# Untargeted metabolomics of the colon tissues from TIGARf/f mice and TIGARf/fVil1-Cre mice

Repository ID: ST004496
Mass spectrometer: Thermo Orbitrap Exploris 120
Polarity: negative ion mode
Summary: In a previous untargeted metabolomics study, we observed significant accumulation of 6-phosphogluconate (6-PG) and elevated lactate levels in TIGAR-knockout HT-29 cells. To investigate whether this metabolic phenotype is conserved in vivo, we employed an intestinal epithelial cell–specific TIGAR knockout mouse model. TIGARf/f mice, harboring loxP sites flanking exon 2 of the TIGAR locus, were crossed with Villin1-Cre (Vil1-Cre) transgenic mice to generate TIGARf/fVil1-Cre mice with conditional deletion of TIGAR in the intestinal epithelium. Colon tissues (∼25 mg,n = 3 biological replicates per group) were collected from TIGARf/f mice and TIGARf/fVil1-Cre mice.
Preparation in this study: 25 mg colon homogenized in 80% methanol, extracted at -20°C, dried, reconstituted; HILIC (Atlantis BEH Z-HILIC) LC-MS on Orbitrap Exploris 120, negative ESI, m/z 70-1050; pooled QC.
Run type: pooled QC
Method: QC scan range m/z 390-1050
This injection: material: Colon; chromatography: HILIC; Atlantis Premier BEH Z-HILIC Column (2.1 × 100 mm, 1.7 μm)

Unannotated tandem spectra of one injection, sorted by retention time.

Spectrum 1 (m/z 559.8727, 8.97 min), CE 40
61.9886 <0.070>
146.9658 <0.039>
201.0716 <0.318>
202.0788 <1.000>
203.0869 <0.994>

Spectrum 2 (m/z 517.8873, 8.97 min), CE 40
61.9883 <0.083>
146.9665 <0.054>
201.0713 <0.337>
202.0788 <0.943>
202.9773 <0.023>
203.0872 <1.000>
219.0821 <0.036>
327.7380 <0.021>

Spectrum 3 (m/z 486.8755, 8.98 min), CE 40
61.9883 <0.065>
146.9664 <0.068>
201.0712 <0.406>
202.0788 <1.000>
202.9778 <0.034>
203.0871 <1.000>
275.1852 <0.021>
320.1468 <0.022>
434.2274 <0.020>

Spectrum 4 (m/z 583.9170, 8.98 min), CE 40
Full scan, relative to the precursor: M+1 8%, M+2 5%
61.9884 <0.088>
88.9837 <0.027>
146.9659 <0.074>
201.0715 <0.338>
202.0788 <0.926>
202.9774 <0.049>
203.0869 <1.000>
219.0820 <0.033>
302.2766 <0.030>
397.1143 <0.026>
421.0192 <0.029>

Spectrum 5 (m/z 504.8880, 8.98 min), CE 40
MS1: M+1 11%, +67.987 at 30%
61.9885 <0.074>
139.9048 <0.030>
146.9664 <0.056>
201.0721 <0.401>
202.0788 <0.920>
203.0518 <0.036>
203.0874 <1.000>
292.2209 <0.027>
403.0069 <0.028>

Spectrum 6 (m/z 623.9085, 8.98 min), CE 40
61.9885 <0.094>
146.9662 <0.103>
201.0715 <0.363>
202.0788 <0.963>
202.9794 <0.027>
203.0873 <1.000>
265.2615 <0.028>
563.3727 <0.030>

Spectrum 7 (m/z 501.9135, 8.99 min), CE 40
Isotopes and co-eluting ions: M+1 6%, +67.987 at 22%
61.9885 <0.107>
146.9662 <0.095>
163.0021 <0.030>
201.0716 <0.324>
202.0788 <0.979>
203.0866 <1.000>
278.2365 <0.026>
497.9563 <0.027>

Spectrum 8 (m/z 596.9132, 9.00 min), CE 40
61.9886 <0.116>
70.0206 <0.028>
83.9865 <0.028>
146.9670 <0.072>
201.0718 <0.425>
202.0558 <0.024>
202.0788 <0.993>
203.0875 <1.000>
241.9165 <0.028>
336.9512 <0.030>

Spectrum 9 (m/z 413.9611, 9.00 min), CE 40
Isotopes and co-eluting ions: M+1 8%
61.9884 <0.160>
126.8441 <0.028>
201.0722 <0.275>
202.0788 <1.000>
203.0871 <0.967>
249.9561 <0.056>

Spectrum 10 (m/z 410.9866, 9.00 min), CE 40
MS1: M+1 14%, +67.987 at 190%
59.0139 <0.111>
120.9501 <0.030>
141.0171 <0.040>
201.0715 <0.323>
202.0557 <0.053>
202.0788 <1.000>
203.0869 <0.971>
246.8948 <0.031>
246.9814 <0.095>

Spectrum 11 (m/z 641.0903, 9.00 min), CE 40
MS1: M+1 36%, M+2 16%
61.9886 <0.074>
146.9667 <0.054>
201.0717 <0.275>
202.0788 <1.000>
202.9760 <0.038>
203.0869 <0.976>
252.2136 <0.027>
330.3003 <0.026>
404.6718 <0.034>
447.0890 <0.030>
627.1451 <0.029>

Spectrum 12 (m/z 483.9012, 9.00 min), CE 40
61.9884 <0.095>
66.0839 <0.029>
94.0460 <0.027>
133.9143 <0.029>
151.8549 <0.036>
160.1063 <0.028>
201.0712 <0.380>
202.0788 <0.996>
203.0867 <1.000>
443.7096 <0.028>

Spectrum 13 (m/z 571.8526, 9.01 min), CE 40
61.9886 <0.100>
146.9662 <0.098>
201.0713 <0.395>
202.0788 <0.951>
203.0871 <1.000>
256.2057 <0.030>
348.7725 <0.030>
555.2608 <0.031>
570.3246 <0.029>

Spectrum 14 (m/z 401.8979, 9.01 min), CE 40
61.9884 <0.213>
146.9660 <0.112>
201.0712 <0.294>
202.0788 <0.952>
202.9783 <0.032>
203.0517 <0.027>
203.0871 <1.000>
329.1023 <0.028>

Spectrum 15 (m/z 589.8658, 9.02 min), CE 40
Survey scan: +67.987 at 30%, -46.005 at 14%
61.9885 <0.049>
109.9709 <0.030>
146.9662 <0.051>
201.0715 <0.338>
202.0788 <0.979>
203.0869 <1.000>

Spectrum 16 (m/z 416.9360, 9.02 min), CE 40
55.9998 <0.030>
61.9884 <0.141>
64.9073 <0.028>
83.9430 <0.028>
103.0070 <0.030>
145.9613 <0.027>
146.9664 <0.128>
182.1933 <0.027>
201.0714 <0.379>
202.0788 <0.986>
202.9765 <0.037>
203.0522 <0.037>
203.0870 <1.000>
303.2655 <0.029>

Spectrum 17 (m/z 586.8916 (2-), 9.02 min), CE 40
51.7029 <0.027>
60.3193 <0.030>
61.9884 <0.081>
92.2637 <0.029>
146.9664 <0.132>
149.4538 <0.035>
155.5460 <0.033>
161.8103 <0.030>
199.3715 <0.030>
201.0710 <0.367>
202.0788 <0.997>
203.0874 <1.000>
255.8922 <0.031>
334.9341 <0.031>

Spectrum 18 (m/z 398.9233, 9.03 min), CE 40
61.9886 <0.092>
146.9667 <0.085>
201.0717 <0.250>
202.0788 <0.922>
203.0872 <1.000>
264.8495 <0.029>
274.1605 <0.026>

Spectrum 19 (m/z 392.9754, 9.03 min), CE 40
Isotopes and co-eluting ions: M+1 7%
61.9885 <0.091>
79.9336 <0.030>
86.0328 <0.028>
101.8905 <0.027>
146.9665 <0.086>
188.9402 <0.061>
201.0711 <0.273>
202.0788 <0.985>
202.9760 <0.031>
203.0524 <0.036>
203.0871 <1.000>
392.9747 <0.055>

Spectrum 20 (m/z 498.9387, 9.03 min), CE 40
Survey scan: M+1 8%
61.9886 <0.128>
135.8968 <0.037>
146.9665 <0.069>
161.1843 <0.039>
201.0715 <0.408>
202.0557 <0.040>
202.0788 <1.000>
202.9762 <0.036>
203.0874 <0.965>
225.8550 <0.036>
383.8886 <0.030>

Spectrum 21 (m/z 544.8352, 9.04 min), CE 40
61.9886 <0.090>
68.0572 <0.029>
109.9081 <0.028>
146.9663 <0.074>
201.0710 <0.269>
202.0556 <0.070>
202.0788 <0.958>
203.0869 <1.000>
203.7612 <0.034>
247.2891 <0.033>

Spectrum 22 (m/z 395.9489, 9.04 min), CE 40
61.9885 <0.117>
117.1103 <0.034>
146.9661 <0.057>
167.9323 <0.030>
201.0714 <0.330>
202.0788 <1.000>
203.0869 <0.948>
286.2234 <0.031>
297.2498 <0.026>
311.1693 <0.051>

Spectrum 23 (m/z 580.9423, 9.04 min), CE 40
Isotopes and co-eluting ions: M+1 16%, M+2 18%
61.9885 <0.101>
146.9656 <0.064>
154.0620 <0.027>
201.0718 <0.323>
202.0556 <0.060>
202.0788 <0.947>
202.1024 <0.061>
203.0871 <1.000>
250.7619 <0.030>
341.3066 <0.029>
431.9465 <0.033>

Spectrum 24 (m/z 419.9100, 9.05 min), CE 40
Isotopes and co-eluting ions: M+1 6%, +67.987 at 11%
61.9885 <0.087>
146.9664 <0.078>
188.0655 <0.030>
201.0715 <0.330>
202.0788 <0.968>
202.9765 <0.038>
203.0518 <0.034>
203.0870 <1.000>
269.7077 <0.026>

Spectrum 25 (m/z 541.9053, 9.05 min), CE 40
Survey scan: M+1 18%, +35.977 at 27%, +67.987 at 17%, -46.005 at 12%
61.9884 <0.120>
141.0662 <0.027>
146.9664 <0.084>
201.0709 <0.326>
202.0788 <0.964>
203.0870 <1.000>
302.3745 <0.036>
352.3719 <0.032>
361.9418 <0.033>
503.0088 <0.032>

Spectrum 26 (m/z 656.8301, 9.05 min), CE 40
61.9885 <0.081>
146.9660 <0.053>
153.0847 <0.029>
201.0715 <0.280>
202.0788 <1.000>
203.0870 <0.974>
360.0474 <0.029>

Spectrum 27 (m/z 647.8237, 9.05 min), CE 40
61.9885 <0.081>
64.9898 <0.032>
86.8664 <0.030>
146.9664 <0.097>
200.1171 <0.028>
201.0721 <0.363>
202.0788 <0.925>
203.0871 <1.000>
291.7300 <0.029>

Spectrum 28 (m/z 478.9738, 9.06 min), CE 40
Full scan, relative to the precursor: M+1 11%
50.9573 <0.031>
51.9619 <0.027>
59.0887 <0.028>
61.9886 <0.047>
71.0255 <0.030>
201.0714 <0.303>
202.0788 <0.885>
202.9784 <0.028>
203.0514 <0.033>
203.0872 <1.000>

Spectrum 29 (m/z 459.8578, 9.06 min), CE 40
50.9161 <0.027>
61.9884 <0.144>
89.0135 <0.028>
146.9659 <0.091>
201.0718 <0.277>
202.0553 <0.063>
202.0788 <0.941>
202.9774 <0.037>
203.0871 <1.000>

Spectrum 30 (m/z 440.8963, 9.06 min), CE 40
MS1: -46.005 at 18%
61.9884 <0.076>
169.0483 <0.030>
183.8899 <0.027>
201.0719 <0.347>
202.0788 <1.000>
203.0873 <0.913>

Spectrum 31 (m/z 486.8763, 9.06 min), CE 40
61.9883 <0.141>
79.9493 <0.024>
111.1438 <0.028>
146.8315 <0.022>
146.9659 <0.135>
185.1577 <0.023>
201.0715 <0.315>
202.0788 <1.000>
203.0870 <0.976>

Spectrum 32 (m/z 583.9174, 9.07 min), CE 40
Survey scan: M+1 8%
61.9885 <0.096>
146.9665 <0.075>
201.0716 <0.290>
202.0788 <0.901>
202.9789 <0.025>
203.0523 <0.032>
203.0870 <1.000>
263.7809 <0.023>
362.1577 <0.024>
422.9133 <0.026>

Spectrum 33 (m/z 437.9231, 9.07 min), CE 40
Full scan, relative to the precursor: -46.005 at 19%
61.9886 <0.064>
140.1715 <0.025>
201.0719 <0.315>
202.0788 <1.000>
202.9784 <0.026>
203.0505 <0.050>
203.0871 <0.977>
299.8115 <0.030>
355.9179 <0.026>

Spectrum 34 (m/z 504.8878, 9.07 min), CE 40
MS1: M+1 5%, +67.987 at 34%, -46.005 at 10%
61.9886 <0.069>
110.1273 <0.024>
116.0178 <0.028>
146.9660 <0.078>
201.0715 <0.284>
202.0788 <0.920>
202.9775 <0.055>
203.0528 <0.039>
203.0870 <1.000>
252.7524 <0.025>

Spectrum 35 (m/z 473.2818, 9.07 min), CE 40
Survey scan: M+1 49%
61.9886 <0.060>
101.0732 <0.027>
201.0355 <0.027>
201.0711 <0.345>
202.0788 <1.000>
202.9767 <0.041>
203.0526 <0.034>
203.0872 <0.963>
242.1216 <0.029>
271.2819 <0.024>
473.2831 <0.086>

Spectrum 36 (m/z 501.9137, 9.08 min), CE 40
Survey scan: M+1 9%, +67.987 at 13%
61.9885 <0.118>
146.9664 <0.080>
201.0718 <0.367>
202.0788 <1.000>
203.0334 <0.030>
203.0871 <1.000>

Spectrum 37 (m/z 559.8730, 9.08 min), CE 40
61.9885 <0.084>
146.9656 <0.043>
201.0718 <0.309>
202.0788 <1.000>
203.0869 <0.935>
246.7842 <0.030>
260.8332 <0.024>
310.8911 <0.028>
360.9283 <0.025>
435.1409 <0.027>
531.7919 <0.025>
548.1938 <0.026>

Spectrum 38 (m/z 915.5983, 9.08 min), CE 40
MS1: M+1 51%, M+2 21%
61.9886 <0.063>
109.9646 <0.027>
201.0712 <0.364>
202.0788 <0.925>
203.0520 <0.029>
203.0872 <1.000>
875.2035 <0.027>
901.4475 <0.028>

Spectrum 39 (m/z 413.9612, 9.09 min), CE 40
61.9883 <0.134>
78.0147 <0.021>
93.0993 <0.024>
121.1303 <0.024>
201.0716 <0.296>
202.0788 <0.842>
203.0869 <1.000>
249.9559 <0.047>

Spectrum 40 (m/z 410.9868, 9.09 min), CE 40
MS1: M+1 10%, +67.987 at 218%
59.0139 <0.053>
141.0175 <0.073>
201.0715 <0.396>
201.8890 <0.028>
202.0788 <0.987>
203.0869 <1.000>
246.9825 <0.080>
